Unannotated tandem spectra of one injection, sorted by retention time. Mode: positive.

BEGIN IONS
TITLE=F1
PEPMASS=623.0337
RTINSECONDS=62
331.9550 10
351.9590 7
393.9704 21
413.9768 17
415.9712 13
455.9886 21
457.9848 7
475.9940 25
477.9893 38
478.9878 6
540.0076 100
541.0099 11
558.0181 38
623.0347 100
END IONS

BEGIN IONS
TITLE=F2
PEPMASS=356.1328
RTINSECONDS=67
105.0747 11
116.0733 11
120.0848 8
130.0678 19
132.0852 100
133.0541 35
133.0882 15
134.0567 12
169.1337 17
173.1000 7
196.1413 8
197.1277 9
249.0602 8
311.1410 10
END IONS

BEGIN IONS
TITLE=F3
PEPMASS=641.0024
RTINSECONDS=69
116.0793 13
221.1119 16
271.0492 11
283.1270 11
293.1718 12
313.1936 11
322.0394 16
394.9927 14
476.0834 17
570.1637 11
601.9522 13
602.0238 100
604.0249 12
622.0281 18
END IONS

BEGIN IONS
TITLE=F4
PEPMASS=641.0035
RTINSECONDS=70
243.1072 12
289.0100 10
307.0370 12
312.1629 12
327.1336 14
329.0393 10
330.1961 13
331.2001 10
354.1179 11
424.1507 10
455.9922 15
526.0280 12
602.0177 100
640.9999 20
END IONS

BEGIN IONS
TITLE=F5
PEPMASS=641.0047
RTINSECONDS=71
157.1016 9
219.1340 13
232.0587 8
242.0740 8
307.1625 9
323.0574 9
355.1342 9
361.1526 9
517.8849 9
545.0759 9
582.0121 11
602.0297 100
622.0301 8
640.9977 17
END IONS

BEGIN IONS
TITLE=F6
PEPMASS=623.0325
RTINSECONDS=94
289.9439 8
331.9533 11
351.9604 9
393.9697 23
413.9764 15
415.9716 16
455.9868 22
457.9844 6
475.9934 23
477.9885 42
540.0061 100
541.0073 11
558.0171 33
623.0325 100
END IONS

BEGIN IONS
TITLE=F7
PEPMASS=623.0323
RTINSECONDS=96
289.9429 7
331.9539 13
351.9585 9
393.9690 23
413.9756 15
415.9716 15
455.9866 22
457.9835 7
475.9928 24
477.9883 39
540.0056 100
541.0091 12
558.0154 34
623.0310 95
END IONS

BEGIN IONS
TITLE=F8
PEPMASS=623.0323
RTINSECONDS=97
289.9425 7
331.9534 12
351.9586 9
393.9685 23
413.9755 14
415.9712 15
455.9863 20
457.9809 7
475.9929 24
477.9887 40
540.0054 100
541.0078 11
558.0151 33
623.0324 88
END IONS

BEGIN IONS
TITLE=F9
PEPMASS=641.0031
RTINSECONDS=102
116.0772 10
200.1270 12
252.0650 11
282.9017 11
288.9467 11
308.9436 12
337.1289 11
355.1330 11
518.0097 20
557.9017 14
581.9973 12
602.0214 100
603.0381 31
622.0274 17
END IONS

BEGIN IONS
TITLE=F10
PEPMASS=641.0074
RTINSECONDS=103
147.0115 11
301.0545 9
369.1770 8
387.1747 9
423.1420 9
426.2300 8
489.2939 8
522.0108 8
550.1709 8
602.0204 100
603.0147 24
611.1625 9
622.0308 10
641.0068 17
END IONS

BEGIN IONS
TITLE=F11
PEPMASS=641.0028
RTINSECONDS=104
198.0601 9
233.0294 7
273.1049 7
293.1482 8
354.3133 9
356.0732 13
394.0953 12
518.9882 8
540.0085 14
551.0447 7
581.9858 7
582.0157 9
602.0253 100
603.0080 12
END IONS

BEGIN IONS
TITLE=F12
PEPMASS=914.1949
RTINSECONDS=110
136.0795 7
245.0819 4
291.1161 5
291.1559 6
293.1000 21
293.1356 13
293.1714 100
294.0916 5
294.1747 15
295.1505 7
296.1721 6
319.1563 5
644.0172 21
644.9998 10
END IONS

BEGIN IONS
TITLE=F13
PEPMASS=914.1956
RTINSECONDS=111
136.0802 11
291.1311 9
291.1502 8
293.0969 16
293.1423 14
293.1716 100
294.1757 14
295.0769 5
295.1130 4
295.1830 8
513.5458 4
557.9365 5
644.0159 20
745.1396 4
END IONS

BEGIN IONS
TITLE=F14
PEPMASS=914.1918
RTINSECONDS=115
137.0864 6
291.1237 6
291.1547 15
293.1046 7
293.1392 8
293.1745 100
294.1722 18
295.0844 8
295.1525 11
307.1552 6
622.0334 7
644.0162 32
670.1161 5
780.2104 6
END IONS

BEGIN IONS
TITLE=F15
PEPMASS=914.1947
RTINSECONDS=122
136.0804 27
291.1178 6
291.1589 16
293.0680 7
293.1323 9
293.1747 100
294.1832 5
295.1618 36
296.1741 5
431.0747 5
622.0370 10
644.0151 29
645.0208 7
706.0050 5
END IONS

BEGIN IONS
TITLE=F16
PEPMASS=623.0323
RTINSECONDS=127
289.9433 7
331.9533 11
351.9587 8
393.9696 22
413.9763 14
415.9726 13
455.9868 17
457.9826 6
475.9944 22
477.9893 37
540.0060 100
541.0107 11
558.0166 33
623.0330 97
END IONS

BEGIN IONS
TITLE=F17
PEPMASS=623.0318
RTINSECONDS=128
289.9417 8
331.9527 13
351.9592 9
393.9696 22
413.9765 14
415.9729 14
455.9872 18
457.9832 7
475.9935 23
477.9885 40
540.0049 100
541.0079 12
558.0154 34
623.0312 92
END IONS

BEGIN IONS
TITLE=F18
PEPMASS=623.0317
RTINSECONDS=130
289.9436 7
331.9536 13
351.9601 10
393.9701 24
413.9773 14
415.9727 16
455.9868 21
457.9818 8
475.9935 25
477.9897 42
540.0068 100
541.0080 11
558.0178 34
623.0330 94
END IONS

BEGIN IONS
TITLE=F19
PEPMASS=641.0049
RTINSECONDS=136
294.0393 7
301.0710 8
311.1220 8
326.0246 7
337.1334 7
344.0581 7
365.1836 8
388.0905 7
407.2105 9
528.6410 8
540.0193 7
602.0205 100
603.0038 13
604.0313 12
END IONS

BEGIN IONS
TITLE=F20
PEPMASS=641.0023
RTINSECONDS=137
211.1104 12
261.1156 12
269.0791 14
279.1002 12
287.0845 13
301.0714 12
353.1536 24
365.1856 20
413.2430 12
582.0187 14
601.9687 19
602.0200 100
603.0219 29
640.9940 27
END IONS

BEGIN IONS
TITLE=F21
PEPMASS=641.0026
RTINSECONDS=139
260.0729 13
297.1515 13
301.0823 21
309.1633 13
363.1229 14
398.1039 15
425.1994 12
453.2122 12
455.9804 14
540.0341 12
593.3109 18
602.0170 100
603.0109 25
640.9998 30
END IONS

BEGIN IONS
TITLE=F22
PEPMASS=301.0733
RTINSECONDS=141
98.1027 23
116.0773 6
117.0738 9
135.0844 7
143.1219 23
144.1050 100
145.1038 15
154.0499 6
156.0786 6
157.1105 11
168.0839 7
187.0830 6
189.0916 7
253.1400 6
END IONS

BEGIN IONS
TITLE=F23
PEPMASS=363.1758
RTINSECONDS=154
98.0687 12
116.0747 18
120.0848 38
132.0846 34
140.0730 13
144.0676 11
156.0711 12
176.0941 31
178.0866 15
186.0779 44
187.0775 11
188.0900 12
204.0898 100
289.1405 11
END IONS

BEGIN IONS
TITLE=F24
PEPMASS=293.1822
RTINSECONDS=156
101.0297 4
102.0948 10
123.1202 18
145.0514 15
159.1197 3
183.1154 3
193.1381 5
197.1261 3
202.1093 100
203.1129 6
223.0470 3
228.1279 8
247.0703 4
284.1788 5
END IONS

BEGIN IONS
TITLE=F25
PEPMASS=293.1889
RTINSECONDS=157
95.0935 4
102.0984 18
123.1211 14
128.1104 4
136.0802 5
145.0531 20
146.0674 3
153.0612 4
175.1181 7
187.1126 4
202.1098 100
203.1100 11
228.1230 4
232.1510 4
END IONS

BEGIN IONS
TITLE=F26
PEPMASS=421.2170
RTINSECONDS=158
116.0732 9
133.0535 100
136.0790 17
144.1048 54
187.1114 10
209.1256 18
224.0597 8
240.1103 9
244.1129 9
262.1292 68
263.1353 9
276.1442 65
277.1433 18
419.1628 11
END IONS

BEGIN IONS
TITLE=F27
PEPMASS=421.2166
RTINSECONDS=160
98.1016 10
133.0522 75
136.0780 13
144.1059 73
216.1270 9
224.0501 12
243.1715 13
244.1174 10
258.1366 20
262.1288 100
263.1338 10
276.1439 79
277.1499 9
421.2188 9
END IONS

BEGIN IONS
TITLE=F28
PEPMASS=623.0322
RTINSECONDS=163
289.9435 7
331.9531 11
351.9597 9
393.9709 19
413.9770 15
415.9710 15
455.9857 20
457.9814 5
475.9923 22
477.9885 38
540.0053 100
541.0085 12
558.0162 32
623.0323 90
END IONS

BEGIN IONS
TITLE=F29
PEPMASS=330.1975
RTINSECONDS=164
110.0743 32
116.0753 24
138.0703 14
166.0640 53
171.1499 49
174.0783 15
199.1462 18
213.1227 20
220.1055 14
233.1388 45
237.1362 100
238.1373 29
261.1366 54
279.1464 30
END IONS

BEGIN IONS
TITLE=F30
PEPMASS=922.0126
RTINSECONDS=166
133.0546 6
193.0879 5
267.0745 5
283.1253 5
303.1210 11
305.0800 5
448.9909 6
522.1547 5
523.2313 5
588.0957 4
727.2495 4
790.0010 5
790.3595 5
922.0099 100
END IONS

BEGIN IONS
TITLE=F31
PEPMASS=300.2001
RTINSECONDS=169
95.0897 11
123.1226 10
133.1005 10
143.0972 15
143.1211 24
144.1059 100
145.0498 23
171.1155 12
202.1091 65
203.1086 12
216.1224 45
217.1284 18
227.1429 18
245.1496 18
END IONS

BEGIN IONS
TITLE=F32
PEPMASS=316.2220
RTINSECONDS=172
116.0749 10
120.0854 10
129.1051 12
131.0480 10
132.1064 10
133.0543 11
144.1071 16
157.1363 100
160.0914 11
185.1262 14
188.0745 29
213.1248 12
249.0649 13
289.0931 10
END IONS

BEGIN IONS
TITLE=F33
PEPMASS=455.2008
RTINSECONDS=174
116.0776 16
120.0858 17
130.0529 22
131.0571 15
133.0523 62
136.0778 17
144.1030 59
145.0634 18
161.0463 15
178.0882 18
239.0924 18
244.1205 35
262.1270 100
263.1257 18
END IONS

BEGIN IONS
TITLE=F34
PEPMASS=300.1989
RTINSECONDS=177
99.0507 13
102.0963 53
123.1217 7
132.1048 7
143.1202 18
145.0541 15
159.0704 17
176.0955 7
189.1251 17
202.1091 100
203.1138 13
216.1257 69
217.1276 10
245.1501 8
END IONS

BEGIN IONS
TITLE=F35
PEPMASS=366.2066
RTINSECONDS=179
110.0768 25
144.1005 14
148.0779 31
171.1490 43
178.0515 15
208.0966 100
213.1242 24
232.0948 17
261.1378 21
266.0785 19
281.1610 17
282.1570 14
301.1801 17
309.1569 33
END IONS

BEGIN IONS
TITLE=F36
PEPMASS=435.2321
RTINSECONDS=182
98.1010 7
120.0844 8
132.1059 4
133.0529 100
144.1044 13
178.0502 3
187.1451 5
234.1145 8
257.1927 4
258.1356 17
265.1038 4
276.1443 84
277.1441 9
278.1517 4
END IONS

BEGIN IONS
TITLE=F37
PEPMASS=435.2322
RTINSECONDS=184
98.1027 12
116.0745 12
120.0865 18
132.0696 78
133.0528 90
142.0538 20
144.1056 19
193.0990 8
234.1136 23
245.1514 39
257.1834 10
258.1326 22
276.1427 100
277.1469 21
END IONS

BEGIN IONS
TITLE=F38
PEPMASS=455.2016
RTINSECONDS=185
105.0757 5
120.0846 9
130.0697 4
132.0841 70
133.0861 5
178.0884 100
179.0924 9
200.1409 16
228.1334 4
250.1134 6
278.1039 15
291.1719 6
296.1140 78
297.1158 13
END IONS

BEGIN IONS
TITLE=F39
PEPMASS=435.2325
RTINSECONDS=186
98.1024 8
115.0439 4
132.0702 6
133.0541 89
134.0552 5
144.1053 21
166.0856 2
201.1232 3
230.1395 4
257.1852 6
258.1330 31
259.1356 3
276.1447 100
277.1490 12
END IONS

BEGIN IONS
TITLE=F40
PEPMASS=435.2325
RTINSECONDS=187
98.1028 5
120.0874 3
133.0534 100
134.0571 11
144.1035 21
155.1201 8
161.0474 8
216.1256 4
230.1437 4
240.1240 5
258.1358 19
259.1364 5
276.1438 82
277.1479 9
END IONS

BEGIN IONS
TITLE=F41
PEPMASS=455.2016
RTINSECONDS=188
132.0836 63
146.0838 10
178.0892 100
179.0959 12
191.1095 8
200.1413 20
215.1362 10
228.1363 21
229.1498 10
278.0995 13
291.1690 8
296.1112 97
297.1219 13
344.1318 15
END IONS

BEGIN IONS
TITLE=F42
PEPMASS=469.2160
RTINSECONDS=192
98.1016 10
116.0765 13
133.0528 71
134.0570 12
144.1042 26
196.1437 17
197.1302 31
214.1568 29
230.1470 9
242.1513 17
258.1328 48
276.1443 100
277.1492 16
291.1742 10
END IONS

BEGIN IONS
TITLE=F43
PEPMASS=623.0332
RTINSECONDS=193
289.9419 7
331.9513 12
351.9577 9
393.9688 22
413.9745 16
415.9713 15
455.9853 19
457.9819 7
475.9915 25
477.9877 41
540.0048 100
541.0051 13
558.0165 35
623.0308 93
END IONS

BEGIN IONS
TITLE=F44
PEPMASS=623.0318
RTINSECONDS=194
289.9426 7
331.9537 11
351.9588 9
393.9699 22
413.9770 13
415.9714 12
455.9865 19
457.9822 6
475.9914 21
477.9879 35
540.0052 100
541.0074 11
558.0166 33
623.0331 93
END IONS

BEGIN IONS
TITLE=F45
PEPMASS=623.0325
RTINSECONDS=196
289.9423 6
331.9522 11
351.9596 9
393.9706 22
413.9750 14
415.9718 13
455.9853 20
457.9834 7
475.9923 23
477.9891 38
540.0056 100
541.0092 11
558.0166 31
623.0315 92
END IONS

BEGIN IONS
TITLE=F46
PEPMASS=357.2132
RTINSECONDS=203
115.0438 15
123.1211 33
143.0949 15
144.0677 13
145.0496 16
187.1435 24
189.1287 14
202.1076 90
203.1103 14
216.1253 100
217.1311 22
227.1710 14
321.1706 14
355.1595 14
END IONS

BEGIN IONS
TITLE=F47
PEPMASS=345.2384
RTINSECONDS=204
105.0745 13
114.1321 100
120.0853 26
146.1181 23
171.1486 16
173.1282 43
175.1220 30
185.1053 33
187.1464 15
213.1256 15
233.1637 29
261.1649 21
283.1328 26
288.1953 18
END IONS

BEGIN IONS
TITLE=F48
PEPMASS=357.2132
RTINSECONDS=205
115.0447 13
123.1205 23
145.0549 17
159.0696 14
193.0869 14
199.1817 15
202.1087 41
216.1228 100
217.1235 22
228.1217 14
245.1510 19
273.2213 17
291.1992 14
339.1855 14
END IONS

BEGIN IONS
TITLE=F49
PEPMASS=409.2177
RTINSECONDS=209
120.0867 43
132.0832 18
183.1231 11
217.1245 9
219.1523 15
234.1132 10
251.1255 15
347.2128 17
349.2003 10
375.1287 11
391.2066 43
407.1713 11
407.2085 29
409.2190 100
END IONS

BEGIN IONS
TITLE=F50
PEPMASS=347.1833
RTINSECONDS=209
145.1050 28
157.1035 20
185.1009 25
189.0926 20
203.1068 62
225.1284 26
265.1630 44
283.1343 24
283.1678 82
284.1743 20
285.1842 21
311.1622 24
329.1787 22
347.1800 100
END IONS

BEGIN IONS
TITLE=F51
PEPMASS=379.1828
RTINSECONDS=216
149.1359 5
159.1207 6
166.0517 8
173.0996 6
173.1355 6
178.0509 21
213.1299 5
220.0984 100
222.0781 10
232.0609 6
234.1131 22
245.2289 6
377.1557 9
379.1783 10
END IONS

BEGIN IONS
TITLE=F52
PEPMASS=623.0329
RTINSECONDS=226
289.9427 7
331.9539 10
351.9588 8
393.9699 19
413.9761 14
415.9711 13
455.9858 18
457.9856 5
475.9920 23
477.9883 35
540.0050 97
541.0069 11
558.0148 32
623.0320 100
END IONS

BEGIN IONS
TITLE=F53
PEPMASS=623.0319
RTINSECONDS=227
289.9434 7
331.9534 12
351.9585 10
393.9709 23
413.9764 15
415.9720 14
455.9872 22
457.9843 8
475.9939 25
477.9896 44
540.0056 100
541.0115 10
558.0164 36
623.0317 100
END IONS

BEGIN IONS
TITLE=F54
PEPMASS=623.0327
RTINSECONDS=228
289.9429 7
331.9526 12
351.9604 7
393.9691 22
413.9759 16
415.9710 14
455.9857 20
457.9817 6
475.9918 22
477.9888 37
540.0057 100
541.0071 10
558.0158 34
623.0322 96
END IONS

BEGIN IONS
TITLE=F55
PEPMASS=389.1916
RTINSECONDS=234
120.0894 12
137.1010 8
145.0543 8
166.0619 11
178.0470 8
202.1121 8
207.1138 8
219.0960 10
232.0990 10
267.1357 9
371.1771 15
373.1954 15
387.1787 27
389.1907 100
END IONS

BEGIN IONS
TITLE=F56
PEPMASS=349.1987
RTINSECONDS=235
121.1049 22
131.0883 25
145.1036 20
157.1016 21
159.1189 36
161.1343 28
189.1297 20
197.1330 23
227.1382 20
239.1769 24
243.1750 35
285.1852 26
331.1886 28
349.1971 100
END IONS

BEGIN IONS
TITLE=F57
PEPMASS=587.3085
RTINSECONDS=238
116.0754 6
178.0508 5
184.0757 3
192.0676 3
213.1242 100
214.1284 11
215.1323 2
232.0954 8
234.1132 75
235.1185 8
262.1069 28
263.1100 3
264.1115 3
345.1792 3
END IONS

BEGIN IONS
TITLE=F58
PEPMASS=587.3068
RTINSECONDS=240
116.0768 7
178.0517 6
184.0775 3
213.1247 100
214.1288 8
215.1257 2
232.0988 11
234.1125 81
235.1160 12
241.1782 5
259.0901 2
262.1059 28
263.1103 5
558.0196 2
END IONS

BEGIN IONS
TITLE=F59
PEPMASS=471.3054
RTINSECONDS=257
102.0958 11
123.0848 13
123.1204 33
133.1051 12
159.1165 11
202.1087 56
216.1233 25
258.1643 10
273.1179 13
287.1234 10
324.2180 28
331.1824 30
371.2166 100
424.3117 10
END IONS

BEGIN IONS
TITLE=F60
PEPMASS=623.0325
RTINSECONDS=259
289.9419 7
331.9539 12
351.9586 9
393.9704 25
413.9749 15
415.9714 14
455.9858 17
457.9821 6
475.9927 23
477.9889 38
540.0052 100
541.0087 12
558.0159 32
623.0319 92
END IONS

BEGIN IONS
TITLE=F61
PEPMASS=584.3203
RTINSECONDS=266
104.1143 19
143.0846 4
147.1146 4
184.0760 100
222.0961 4
257.1012 4
299.1172 7
312.1219 4
317.2072 4
347.1822 4
424.2034 13
532.2778 4
550.3049 6
558.0189 8
END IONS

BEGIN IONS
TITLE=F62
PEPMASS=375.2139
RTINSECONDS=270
159.1230 13
160.1208 11
161.1348 12
171.1196 17
173.1347 17
185.1377 11
189.0957 10
211.1480 20
253.1900 16
271.2064 17
272.2157 11
299.2010 17
357.2030 10
375.2111 100
END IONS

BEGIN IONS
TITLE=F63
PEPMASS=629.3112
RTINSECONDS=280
187.0769 89
188.0770 6
189.0883 4
199.0749 6
213.0915 5
227.1436 5
251.1504 3
269.1514 7
278.2499 3
313.1798 3
315.1574 100
316.1617 21
317.1599 4
337.1440 2
END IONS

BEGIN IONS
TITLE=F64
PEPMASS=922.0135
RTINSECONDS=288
137.0633 6
158.0990 5
191.0187 5
213.1198 7
234.1227 6
243.1474 6
244.1321 7
265.1247 6
281.0790 15
401.2061 6
455.1874 6
583.2629 5
789.9754 6
922.0106 100
END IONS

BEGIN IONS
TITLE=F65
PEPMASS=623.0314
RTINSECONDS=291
289.9418 6
331.9538 12
351.9603 9
393.9695 23
413.9746 15
415.9709 14
455.9866 19
457.9835 7
475.9942 22
477.9884 39
540.0046 100
541.0079 11
558.0167 33
623.0314 95
END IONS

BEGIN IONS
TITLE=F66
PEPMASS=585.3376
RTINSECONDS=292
115.0443 6
123.1191 10
159.0716 11
176.0907 7
184.0765 9
202.1093 10
216.1234 100
217.1245 7
242.1404 8
371.2162 12
494.0327 5
538.3478 5
558.0195 11
585.3437 16
END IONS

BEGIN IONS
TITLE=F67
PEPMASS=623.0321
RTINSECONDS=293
289.9432 7
331.9535 15
351.9594 8
393.9702 24
413.9764 15
415.9718 16
455.9876 19
457.9834 8
475.9931 22
477.9887 39
540.0063 100
541.0076 13
558.0162 33
623.0319 86
END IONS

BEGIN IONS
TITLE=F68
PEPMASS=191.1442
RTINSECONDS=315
103.0615 16
105.0766 8
107.0542 100
108.0576 9
117.0738 4
121.0682 27
122.0733 8
131.0535 6
133.0665 9
135.0834 6
146.0738 6
149.1019 11
161.0972 12
189.1280 4
END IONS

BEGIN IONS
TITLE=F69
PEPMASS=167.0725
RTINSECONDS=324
95.0552 48
96.0601 5
105.0764 7
107.0587 3
111.0487 5
121.0326 100
122.0363 13
123.0490 76
124.0516 7
139.0416 4
149.0612 16
151.0758 23
152.0811 4
167.0747 5
END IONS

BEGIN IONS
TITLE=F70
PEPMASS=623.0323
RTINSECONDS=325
289.9427 6
331.9534 12
351.9588 8
393.9698 22
413.9755 15
415.9725 13
455.9876 20
457.9847 6
475.9941 25
477.9889 41
540.0057 100
541.0077 12
558.0166 31
623.0328 92
END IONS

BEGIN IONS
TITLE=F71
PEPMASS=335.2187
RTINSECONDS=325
95.0949 8
102.0978 7
119.0914 7
123.1190 8
133.1053 13
161.1354 10
177.1006 8
195.1056 14
241.1615 8
243.2200 12
317.1993 8
331.2132 10
333.2012 9
335.2166 100
END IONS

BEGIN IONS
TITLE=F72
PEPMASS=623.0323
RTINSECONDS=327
289.9450 5
331.9541 14
351.9598 9
393.9695 21
413.9751 15
415.9724 13
455.9868 19
457.9828 6
475.9936 21
477.9883 41
540.0056 100
541.0095 11
558.0161 33
623.0313 100
END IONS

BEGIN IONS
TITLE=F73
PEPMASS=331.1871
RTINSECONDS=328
97.0356 5
125.0983 6
137.0633 4
137.0933 5
147.1180 5
149.0654 6
149.1339 6
189.0986 5
201.0451 4
227.1425 5
274.1326 5
291.1555 8
306.1450 5
331.1867 100
END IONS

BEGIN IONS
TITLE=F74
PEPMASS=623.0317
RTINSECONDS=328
289.9421 6
331.9534 11
351.9583 10
393.9697 18
413.9773 12
415.9710 14
455.9866 18
457.9830 7
475.9920 23
477.9878 39
540.0052 96
541.0085 11
558.0159 34
623.0319 100
END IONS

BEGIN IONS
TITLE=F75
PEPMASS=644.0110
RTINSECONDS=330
119.0949 4
273.1820 5
282.2820 11
300.2914 17
318.2997 36
319.3028 12
331.1858 46
332.1833 6
333.1754 7
335.1419 5
335.2195 100
336.2201 15
365.1729 5
644.0153 7
END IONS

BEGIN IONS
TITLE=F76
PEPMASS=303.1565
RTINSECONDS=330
107.0890 70
109.1036 32
111.0856 37
123.1225 85
138.0554 31
161.1247 44
185.1335 47
203.1141 34
227.1784 31
233.0636 41
265.1981 47
284.3017 100
301.2825 41
303.1534 32
END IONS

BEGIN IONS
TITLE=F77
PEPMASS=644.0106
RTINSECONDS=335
95.0880 6
153.1283 5
273.1910 7
283.1386 6
315.1963 6
331.1859 100
332.1910 25
333.1999 49
334.2060 12
335.2206 46
336.2209 15
365.1744 6
602.0215 9
644.0034 12
END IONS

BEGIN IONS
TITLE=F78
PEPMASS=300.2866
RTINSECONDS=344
102.0941 6
135.1239 7
140.1466 17
141.1484 6
161.1320 6
202.1095 6
252.2674 44
253.1960 9
253.2695 6
262.2574 6
264.2705 22
282.2787 100
283.2858 14
298.3048 7
END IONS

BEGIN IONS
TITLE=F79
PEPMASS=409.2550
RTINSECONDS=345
121.1013 7
169.0413 7
170.0545 6
209.1148 8
225.1095 7
226.1123 16
251.0861 9
293.1740 9
321.1664 100
322.1708 24
353.1733 8
366.1649 6
397.2274 18
409.2542 11
END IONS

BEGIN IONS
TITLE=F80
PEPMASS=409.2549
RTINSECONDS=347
156.0407 8
169.0517 19
170.0505 5
183.0682 5
197.0808 4
211.0905 6
225.1094 11
280.1658 14
281.1357 100
282.1392 8
321.1651 25
322.1798 4
335.1869 5
409.2499 8
END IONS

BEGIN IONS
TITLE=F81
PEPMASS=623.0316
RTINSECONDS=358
289.9437 6
331.9542 9
351.9573 8
393.9676 20
413.9766 15
415.9708 14
455.9863 19
475.9933 21
477.9879 38
478.9874 5
540.0043 93
541.0077 13
558.0159 33
623.0308 100
END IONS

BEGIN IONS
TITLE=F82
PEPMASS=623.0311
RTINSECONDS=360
289.9431 9
331.9540 11
351.9578 8
393.9691 23
413.9767 14
415.9717 13
455.9890 18
457.9816 5
475.9915 21
477.9881 39
540.0061 100
541.0082 11
558.0159 36
623.0308 97
END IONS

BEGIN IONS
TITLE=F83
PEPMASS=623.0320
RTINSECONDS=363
289.9436 6
331.9518 10
351.9603 6
393.9700 19
413.9749 12
415.9712 14
455.9868 19
457.9804 8
475.9940 20
477.9880 42
540.0049 100
541.0081 12
558.0164 32
623.0325 88
END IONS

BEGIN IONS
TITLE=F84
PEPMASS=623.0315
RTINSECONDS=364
289.9443 8
331.9535 11
351.9593 9
393.9699 20
413.9742 17
415.9709 15
455.9866 19
457.9828 7
475.9938 23
477.9884 38
540.0051 100
541.0065 11
558.0150 33
623.0315 92
END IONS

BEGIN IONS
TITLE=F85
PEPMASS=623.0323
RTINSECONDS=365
287.9464 6
289.9428 7
331.9527 14
351.9593 9
393.9686 24
413.9759 16
415.9714 15
455.9854 22
475.9921 27
477.9872 38
540.0034 100
541.0079 11
558.0160 34
623.0313 86
END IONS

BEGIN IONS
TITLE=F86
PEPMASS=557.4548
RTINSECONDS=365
95.0880 17
109.1072 20
121.1032 19
123.1222 18
155.0887 16
183.1158 24
187.1503 22
211.1523 21
231.2150 18
247.1653 18
277.2228 17
303.2291 24
539.4372 26
557.4531 100
END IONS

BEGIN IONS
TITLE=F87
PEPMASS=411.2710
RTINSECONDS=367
113.0253 11
156.0416 22
169.0497 42
170.0529 9
183.0603 10
207.0935 8
250.0690 8
255.2321 15
269.1396 10
281.1367 100
282.1353 11
287.1192 9
300.2775 11
312.2913 16
END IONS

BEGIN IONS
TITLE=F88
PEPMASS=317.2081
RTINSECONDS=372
95.0936 7
107.0537 8
133.1029 7
137.1362 7
141.1396 8
145.1011 6
159.0826 11
227.0248 6
247.1410 6
271.2073 7
298.1772 6
298.3143 6
300.2077 7
317.2047 100
END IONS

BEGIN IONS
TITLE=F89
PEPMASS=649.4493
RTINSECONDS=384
184.0752 2
206.1292 1
207.1006 2
235.1314 19
236.1372 3
244.1372 1
335.2194 2
337.2324 7
338.2375 2
351.1784 1
371.2042 1
373.1805 1
413.2240 1
649.4503 100
END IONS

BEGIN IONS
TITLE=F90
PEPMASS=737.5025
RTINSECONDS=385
124.0887 3
184.0759 3
222.1184 3
230.1428 3
280.0909 3
283.0250 3
317.2104 3
329.2055 3
467.3149 3
588.3721 3
708.2202 3
721.0518 3
735.4716 3
737.5084 100
END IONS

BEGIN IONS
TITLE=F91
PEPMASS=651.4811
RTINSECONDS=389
207.1004 100
208.1034 11
319.2231 3
337.2342 33
338.2381 7
END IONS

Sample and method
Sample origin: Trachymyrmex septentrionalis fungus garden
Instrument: maXis
Material: fungus garden
Extract: dichloromethane:methanol 2:1
Treatment: PBS control
Time: day 4
Project: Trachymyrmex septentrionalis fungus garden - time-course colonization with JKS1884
